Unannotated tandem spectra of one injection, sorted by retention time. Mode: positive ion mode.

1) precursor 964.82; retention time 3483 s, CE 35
904.9392/100%

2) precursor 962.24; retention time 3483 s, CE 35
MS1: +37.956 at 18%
938.2901/100%
803.6465/82%
923.1034/32%
570.2960/22%
802.4702/21%
500.1551/17%
918.1721/9%

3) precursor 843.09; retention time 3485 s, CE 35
807.4399/100%
657.3975/71%
794.0837/67%
804.2327/58%
816.2565/22%

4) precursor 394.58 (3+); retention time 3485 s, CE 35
377.1616/100%
376.3894/56%
337.4699/28%
266.9913/26%
341.3147/18%
288.7639/17%
358.0255/15%
265.9992/11%
353.2494/10%
327.3009/10%
592.8285/9%
412.9402/9%
325.4255/7%
121.0174/5%
179.2394/5%

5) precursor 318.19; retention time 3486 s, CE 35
301.0588/100%
300.3085/61%
156.9503/44%
283.2078/20%
183.0115/18%
214.8373/16%
287.3517/14%
136.9816/13%
242.9436/13%
169.0390/12%
229.1685/9%
174.1495/7%
203.1508/6%
207.2567/6%
165.0489/6%
139.1028/6%
215.9016/6%
260.9010/6%
269.0229/6%
255.1421/4%
209.1084/4%
236.9684/4%

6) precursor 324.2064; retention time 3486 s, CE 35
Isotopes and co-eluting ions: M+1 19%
268.1669/100%

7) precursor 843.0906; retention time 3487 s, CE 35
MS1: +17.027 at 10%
509.5878/100%
807.2404/52%
778.1086/52%
797.4225/43%
750.5300/42%
794.0768/35%
752.9617/24%

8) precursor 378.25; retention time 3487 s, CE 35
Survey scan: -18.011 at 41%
359.9849/100%
360.9676/39%
342.9516/26%
328.7727/24%
321.0915/12%
340.0059/11%
273.0659/11%
158.9181/11%
126.9835/10%
311.2241/10%
199.9873/9%
290.1203/9%
146.9774/9%
167.1727/9%
113.1370/8%
154.8363/8%
138.1453/8%
156.8289/8%
232.9444/6%
140.9645/5%
347.0579/5%
342.1694/5%

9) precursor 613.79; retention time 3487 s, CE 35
605.0447/100%
596.9547/82%
451.3155/54%
495.1751/46%
595.1447/40%
437.5020/39%
533.1470/35%
385.3011/30%
258.1235/29%
218.0960/25%
427.4379/24%
521.2921/24%
523.3276/22%
526.0064/20%
548.4658/18%

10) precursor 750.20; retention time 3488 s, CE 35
714.5500/100%
693.2049/49%
713.5427/45%
435.4519/36%
511.3791/23%
662.1564/18%
740.3453/14%
417.1912/12%
704.3207/10%
570.1815/9%
687.3077/6%
633.9302/6%
565.2460/5%

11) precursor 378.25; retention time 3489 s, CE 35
359.9458/100%
360.9701/82%
328.8625/61%
337.1725/53%
347.0622/43%
343.1143/31%
169.0012/20%
253.1150/18%
288.7122/17%
254.7393/14%
332.6531/14%
186.9290/10%
315.1559/10%
201.1342/9%
325.2967/9%
240.8595/9%
342.0911/8%
237.2212/8%
348.2361/8%
216.9388/7%
295.0752/7%
121.0067/7%

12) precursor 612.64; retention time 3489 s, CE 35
557.9561/100%
595.3887/77%
594.4307/46%
429.3562/32%
451.4155/29%
313.0316/29%
317.0226/23%
573.5093/22%
585.4894/22%
603.6537/20%
473.8810/19%
377.1146/18%
279.0986/17%
555.5751/16%
553.0190/13%
535.1187/10%
481.3261/9%

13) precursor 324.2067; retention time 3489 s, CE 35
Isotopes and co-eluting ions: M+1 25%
269.2832/100%
268.2736/53%
307.1925/35%
288.9950/19%
265.0682/5%
213.0282/5%
270.9501/4%

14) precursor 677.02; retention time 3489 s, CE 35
668.2214/100%
627.1651/94%
658.2297/66%
360.2007/61%
551.2418/56%
648.1673/55%
586.9977/54%
663.1711/52%
659.0717/43%
471.1425/40%
543.4649/40%
559.1638/36%
586.2145/35%
361.8090/32%
599.6785/28%
492.7313/24%
631.3301/13%
308.1943/13%
630.1939/13%
641.7957/12%
624.2024/12%
579.1451/11%

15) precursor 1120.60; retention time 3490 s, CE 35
990.2395/100%

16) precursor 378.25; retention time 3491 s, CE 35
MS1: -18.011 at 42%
361.1511/100%
360.2609/69%
329.1664/46%
288.8303/27%
343.1959/27%
290.8439/17%
342.3925/16%
154.9031/15%
362.9931/14%
310.7365/13%
217.0302/12%
287.7220/11%
167.0542/11%
368.8249/10%
177.1540/10%
346.8021/9%
126.8803/9%
128.0786/9%
214.8994/9%
213.1562/8%
263.7131/8%
337.1485/7%

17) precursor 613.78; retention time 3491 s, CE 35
568.6850/100%
419.5118/68%
586.5966/60%
539.2105/57%
604.5273/48%
282.8480/39%
254.2929/38%
522.7762/36%
606.1772/32%
555.2637/32%
552.5412/31%
472.0292/30%
355.3989/25%
418.2380/21%
414.9832/19%
596.1816/17%
594.4711/12%

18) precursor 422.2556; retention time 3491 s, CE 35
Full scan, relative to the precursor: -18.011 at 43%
404.3105/100%
285.3118/53%
351.3419/52%
337.3688/40%
374.0985/35%
390.7913/31%
373.0807/25%
293.3212/23%
323.1697/20%
413.1269/17%
355.2616/17%
332.7866/17%
339.0981/14%
341.2619/13%
269.0681/12%
283.1447/12%
309.1713/11%
264.9361/10%
295.2740/10%
315.2453/10%
162.8971/9%
219.1434/9%

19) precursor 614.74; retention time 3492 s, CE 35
533.1453/100%
524.1496/97%
579.1207/84%
596.0656/77%
554.7702/61%
323.1113/55%
394.3765/52%
543.3105/41%
222.9570/33%
434.0425/33%
294.9619/33%
443.4139/24%
356.4308/22%
568.0140/21%
578.3659/19%
248.0030/17%
533.9622/12%

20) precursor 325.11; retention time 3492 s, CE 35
268.1625/100%
269.1693/29%
307.2734/6%

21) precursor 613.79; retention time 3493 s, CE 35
568.0001/100%
595.1136/97%
596.2584/83%
281.1378/78%
509.5251/72%
539.4252/42%
553.6053/38%
453.1241/34%
605.5572/29%
408.8831/29%
575.1534/27%
578.6702/23%
346.1191/21%
572.9529/21%
479.4651/17%
559.6381/17%
471.1494/13%
334.9156/11%
593.9933/11%
435.3166/10%

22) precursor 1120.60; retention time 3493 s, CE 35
884.2642/100%
1014.5306/90%
669.5792/69%
555.9817/60%
753.7776/56%

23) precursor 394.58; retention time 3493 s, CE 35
377.2423/100%
376.1281/48%
186.9616/30%
363.2871/18%
125.1556/16%
305.7265/14%
183.1413/13%
201.2422/13%
245.1745/13%
334.2887/12%
283.3119/12%
257.0833/9%
359.0349/7%
378.3956/7%

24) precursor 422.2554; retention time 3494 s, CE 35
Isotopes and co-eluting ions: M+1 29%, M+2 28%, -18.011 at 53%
337.3556/100%
387.0762/73%
355.3925/57%
369.3232/55%
391.0331/54%
404.9721/52%
373.1819/51%
301.1676/34%
404.3029/33%
211.0325/31%
359.1599/26%
298.8997/24%
325.1543/22%
332.3091/20%
362.1664/19%
379.2414/19%
394.2328/18%
265.3263/16%
344.3762/15%
365.4485/15%
266.8716/14%
347.0237/14%

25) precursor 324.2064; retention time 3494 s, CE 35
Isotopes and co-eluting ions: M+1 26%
269.1978/100%
268.0561/33%
307.2378/30%
288.9690/18%
213.1927/5%
253.1088/5%
270.9211/5%

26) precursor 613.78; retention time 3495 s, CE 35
595.3583/100%
523.1332/38%
602.1545/36%
432.8712/25%
567.2681/25%
524.8718/22%
574.8641/21%
310.9912/19%
509.7267/18%
340.1471/15%
596.4030/14%
560.2402/13%
524.0082/13%
404.6516/12%
568.0690/12%
369.3281/11%
540.8537/10%
570.5977/9%
578.4291/8%
553.5780/8%
339.0767/6%
410.7937/5%

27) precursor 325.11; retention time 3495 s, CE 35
268.1343/100%
269.2487/65%
307.1458/24%
288.8814/23%
212.1626/5%

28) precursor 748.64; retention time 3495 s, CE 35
725.1384/100%
730.4710/72%
729.7099/27%
703.9397/21%
634.2229/21%
713.0382/20%
710.1267/19%
731.4559/17%
658.1859/17%
681.3702/16%
542.8417/15%
229.1549/10%
469.0640/8%

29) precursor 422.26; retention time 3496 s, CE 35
386.8733/100%
404.0528/81%
373.1786/61%
351.3694/58%
265.1982/48%
405.1872/42%
369.1803/36%
391.2366/34%
311.3026/26%
355.1530/24%
253.2374/22%
159.1447/21%
312.2175/21%
204.9598/21%
390.1795/20%
255.8683/20%
377.3349/19%
175.1855/18%
299.2134/18%
261.1907/17%
272.8431/16%
189.2437/16%

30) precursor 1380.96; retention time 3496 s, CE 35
1298.4897/100%
1358.2438/61%
504.5778/51%
1232.7493/45%
814.9221/23%
1336.0217/22%

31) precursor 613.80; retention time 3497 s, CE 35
549.9621/100%
595.3796/91%
487.8763/60%
486.9675/58%
405.4007/43%
337.9106/42%
553.5662/40%
604.4553/39%
583.1208/39%
281.3401/33%
567.3051/33%
596.0839/32%
432.9314/32%
330.7693/25%
523.5433/24%
573.2056/24%
532.7076/22%
517.2408/20%
509.7728/17%
537.4522/13%
373.3099/12%
517.8907/11%

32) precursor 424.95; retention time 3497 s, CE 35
407.3470/100%
406.1441/32%
365.4369/24%
388.4024/18%
307.0965/18%
331.0780/18%
305.0374/17%
303.1337/17%
298.1204/14%
408.0752/12%
238.7947/11%
283.2376/10%
379.4338/9%
339.3701/9%
174.9822/8%
255.1232/8%
352.8200/8%
143.1361/8%
350.9803/7%
327.2431/7%
337.3558/7%
367.0396/7%

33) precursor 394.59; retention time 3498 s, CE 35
377.4586/100%
149.1641/39%
215.1247/32%
362.8113/26%
349.1797/22%
375.1917/19%
341.7057/13%
229.2718/12%
297.3410/12%
111.8462/10%
338.9415/10%
138.8570/10%
358.8115/9%
249.2448/8%
276.7979/8%
288.9484/8%

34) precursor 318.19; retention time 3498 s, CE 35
301.1206/100%
300.2287/62%
96.9887/35%
126.8400/29%
101.0324/26%
247.0862/23%
187.0971/23%
108.8461/21%
145.1335/20%
283.1631/19%
156.9838/18%
207.0920/9%
272.9814/9%
290.0883/8%
262.1163/7%
122.8809/6%
241.1137/6%
282.2006/5%
99.1311/5%
201.9387/4%

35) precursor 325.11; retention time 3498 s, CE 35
268.1562/100%
269.1834/53%
307.0748/11%
288.9496/9%
212.1695/5%

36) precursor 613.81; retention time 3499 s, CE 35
564.0625/100%
547.7228/66%
595.7784/58%
443.3605/47%
474.0421/37%
577.7138/37%
569.9980/36%
596.8086/33%
386.7461/31%
517.3226/24%
498.0245/24%
359.1313/22%
522.8836/21%
551.4899/19%
481.0287/19%
411.1228/16%
346.8218/11%
489.4807/11%
374.9791/11%
392.1632/11%

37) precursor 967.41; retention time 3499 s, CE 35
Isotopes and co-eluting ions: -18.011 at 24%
948.4512/100%
879.0806/68%
776.3403/65%
436.8074/44%
900.0580/42%
954.8697/39%
642.7596/24%

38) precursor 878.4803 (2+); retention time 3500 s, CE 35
820.2662/100%
865.5467/55%
1710.1418/53%
1089.2205/26%
1685.6117/23%
315.7123/19%
1731.4174/18%
625.3655/17%
802.5098/17%
1525.5674/16%
949.6108/15%
1663.4894/13%
797.0800/13%
1477.8556/11%
1700.0496/11%
1645.7747/11%
1449.5477/10%
833.6463/9%
1590.5742/9%
1014.9346/7%
1742.4506/7%
1746.4070/5%

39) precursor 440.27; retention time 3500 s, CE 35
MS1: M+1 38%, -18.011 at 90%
404.7483/100%
422.2601/76%
350.0763/39%
282.1327/34%
225.2236/32%
399.9719/19%
357.3232/18%
406.8579/17%
353.6579/15%
289.0789/14%
301.1430/13%
383.4607/11%
295.9861/7%
341.4028/6%

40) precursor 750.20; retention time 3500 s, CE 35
695.9504/100%
685.3508/98%
649.2165/82%
569.5534/75%
732.4935/55%
641.9847/52%
646.8917/48%
422.2408/39%
712.3661/26%
416.2493/18%
394.3566/16%
458.6871/15%

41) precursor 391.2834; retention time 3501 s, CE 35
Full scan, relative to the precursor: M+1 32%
374.2099/100%
279.8941/89%
149.0410/85%
149.9801/68%
227.1956/46%
375.3628/43%
357.1635/35%
361.2160/32%
277.0599/25%
169.1919/24%
287.0629/23%
195.2510/23%
168.0480/22%
342.8839/22%
126.9126/22%
278.9359/21%
270.2276/20%
299.9377/19%
383.0707/16%
254.2526/16%
193.0973/13%
200.9928/12%

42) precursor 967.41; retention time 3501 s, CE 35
898.7692/100%
948.5561/76%
625.8028/39%

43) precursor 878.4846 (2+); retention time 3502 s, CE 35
819.9876/100%
1525.5358/53%
803.3843/48%
833.6772/44%
1014.3212/44%
742.4306/38%
599.0052/31%
1207.2911/27%
1206.5101/25%
474.4806/22%
1089.4376/22%
700.4844/22%
1004.1526/20%
1202.6736/19%
764.8940/18%
437.2655/17%
723.2759/17%
550.0342/17%
820.9781/16%
1189.7246/16%
1742.1849/15%
860.9435/14%

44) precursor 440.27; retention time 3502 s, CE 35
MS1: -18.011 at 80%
422.2660/100%
405.0809/48%
394.0741/44%
424.8210/43%
184.1484/41%
328.3383/35%
359.3719/23%
423.2524/21%
436.0368/21%
367.3118/20%
192.9421/19%
421.3566/19%
179.0242/18%
416.4932/15%
410.1393/13%
147.1708/13%
324.7681/13%
307.0966/10%
171.1277/9%
355.2698/9%
396.3586/9%
283.1191/8%

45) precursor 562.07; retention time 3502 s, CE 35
529.1821/100%
544.5143/92%
471.3716/71%
373.4164/53%
518.4183/51%
515.4362/46%
445.0490/40%
525.2479/39%
545.2129/36%
352.3633/33%
271.0524/31%
527.4594/30%
539.2336/30%
328.0372/29%
526.0207/27%
431.2935/24%
427.9786/23%
517.4571/21%
444.2441/19%
302.8202/18%
369.9288/18%
543.3491/17%

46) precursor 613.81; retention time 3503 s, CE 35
595.2815/100%
442.2003/25%
390.7704/22%
577.1940/21%
566.3913/21%
299.0510/19%
569.2259/18%
355.1280/11%
272.1287/11%
365.9166/10%
501.0664/8%
487.5561/7%
459.2482/6%

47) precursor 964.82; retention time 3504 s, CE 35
908.1951/100%
737.4247/90%
937.9390/88%
697.3076/47%
801.4999/38%
891.8826/31%
339.1124/21%
586.4783/20%

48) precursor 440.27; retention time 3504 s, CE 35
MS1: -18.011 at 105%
405.0941/100%
422.2646/79%
431.4383/74%
404.0370/50%
358.6939/42%
302.2079/30%
184.2151/25%
423.2933/25%
281.1204/20%
166.1780/19%
277.3302/16%
184.9017/16%
199.1606/15%
177.1026/15%
265.2824/14%
288.2578/13%
326.2265/12%
161.9082/11%
266.1387/10%
369.1691/10%
363.9376/8%
380.0583/7%

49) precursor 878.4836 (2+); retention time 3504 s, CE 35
819.9210/100%
859.9451/48%
816.0617/28%
817.9401/22%
854.3231/20%
758.0660/18%
1090.6434/18%
1188.7919/18%
1617.6659/17%
842.9858/16%
1204.9819/14%
1637.2179/12%
1248.4036/12%
1262.6406/11%
781.8311/9%
1206.6909/9%
1369.2180/8%
749.7849/8%
1738.7057/7%
1201.8942/5%
1725.1659/5%
792.4655/5%

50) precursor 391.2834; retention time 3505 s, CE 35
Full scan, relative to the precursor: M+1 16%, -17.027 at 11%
374.2592/100%
150.0390/97%
343.0845/85%
149.0525/55%
167.0198/49%
279.8376/43%
357.1339/38%
356.1458/29%
167.9564/23%
308.2278/18%
168.8954/17%
219.0646/17%
181.1171/17%
375.0022/16%
278.9677/15%
223.0787/14%
163.0211/14%
170.8620/14%
328.9809/14%
255.2139/13%
112.9611/12%
175.1497/11%

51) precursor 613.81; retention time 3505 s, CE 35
595.5832/100%
453.2551/72%
531.8434/69%
319.2173/68%
469.4822/65%
596.6708/52%
445.2606/50%
581.6344/49%
545.0277/42%
576.7770/31%
519.2432/30%
537.9190/28%
481.6622/27%
282.9993/25%
446.7888/22%
498.8173/17%
499.8961/16%
395.2068/15%

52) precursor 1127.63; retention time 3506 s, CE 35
1112.2346/100%
786.5380/17%
1108.7815/13%
1092.8099/12%
963.4241/7%

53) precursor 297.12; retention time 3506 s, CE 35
279.1357/100%
243.0133/34%
261.0126/24%
224.9111/14%
251.0079/9%
237.2632/9%
239.1143/8%
207.0925/7%
195.0835/5%

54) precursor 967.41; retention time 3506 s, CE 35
870.7913/100%
860.2672/94%
873.3748/80%
634.4907/44%

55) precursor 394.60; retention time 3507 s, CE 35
377.3276/100%
376.1909/17%
162.0045/14%
358.2978/14%
221.1964/13%
235.2504/13%
211.1503/12%
379.8181/12%
348.2965/10%
150.9112/10%
321.0853/9%
362.9063/8%
261.0271/6%
268.9659/5%
323.1443/5%
237.0042/5%
180.2132/4%

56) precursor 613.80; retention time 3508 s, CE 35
597.4300/100%
595.3510/68%
523.3568/33%
578.6298/33%
598.5233/31%
501.1916/29%
542.1259/28%
353.1859/27%
441.8323/23%
527.1459/19%
515.1133/19%
524.0542/19%
596.5632/17%
567.1236/15%
577.1094/13%
572.8973/13%
500.3307/10%
219.0924/10%
400.4786/7%
465.2612/5%
437.1459/5%

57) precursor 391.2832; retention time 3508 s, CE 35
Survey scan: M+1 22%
373.9555/100%
356.7400/99%
148.8124/94%
343.2217/91%
167.0161/75%
361.1214/46%
325.1854/32%
193.1083/28%
149.9587/24%
197.0972/20%
311.1945/20%
137.0770/20%
141.1663/19%
329.1564/19%
304.3057/15%
115.0375/15%
176.8026/15%
183.1093/15%
237.0832/14%
280.3109/14%
293.3071/14%
259.7814/13%

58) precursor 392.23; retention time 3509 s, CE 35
149.0122/100%
374.0606/29%
280.0507/24%
149.9785/21%
375.1320/16%
278.7479/12%
351.1862/11%
343.1843/11%
167.2078/11%
357.1375/9%
286.2022/7%
325.2278/6%
285.2627/6%
243.0424/6%
304.2378/5%
250.9960/5%
226.8813/4%
350.0640/4%
169.0770/4%

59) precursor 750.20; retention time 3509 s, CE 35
729.2493/100%
740.1113/97%
697.6759/95%
740.8455/89%
641.9899/65%
243.9670/55%
722.0765/30%
731.4386/26%
551.1937/21%
703.9681/14%

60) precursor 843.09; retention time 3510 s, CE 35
717.3886/100%
711.8616/36%

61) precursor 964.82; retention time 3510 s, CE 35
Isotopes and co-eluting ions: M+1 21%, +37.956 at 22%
898.6739/100%
912.6465/23%
685.2481/20%
906.8820/17%
650.9935/16%

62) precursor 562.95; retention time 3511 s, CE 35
544.3199/100%
531.1430/42%
535.1660/38%
383.0684/30%
526.0944/28%
518.0612/21%
404.9926/16%
359.2455/14%
526.8746/14%
325.1255/13%
529.6292/13%
545.2854/12%
300.9072/12%
383.9606/12%
419.9976/11%
342.9781/11%
539.2462/11%
475.2463/10%
502.1833/9%
459.0685/8%
281.1371/6%
474.4266/5%

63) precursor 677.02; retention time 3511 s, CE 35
633.8459/100%
659.1276/65%
471.4082/47%
461.0124/25%
622.9920/23%
617.2840/21%
667.8345/15%
334.8153/15%
666.0363/14%
585.6757/14%
361.0471/14%
636.2234/13%
581.9531/12%
435.3196/12%
621.1276/11%
441.3003/10%
594.6899/10%
608.1763/9%
497.1507/8%
658.2399/6%

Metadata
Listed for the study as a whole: food metagenome, blank sample
Acquired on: LTQ-FT (Thermo Fisher Scientific)
Sample: organism: food metagenome; food: Lactic acid bacteria beverages
Dataset: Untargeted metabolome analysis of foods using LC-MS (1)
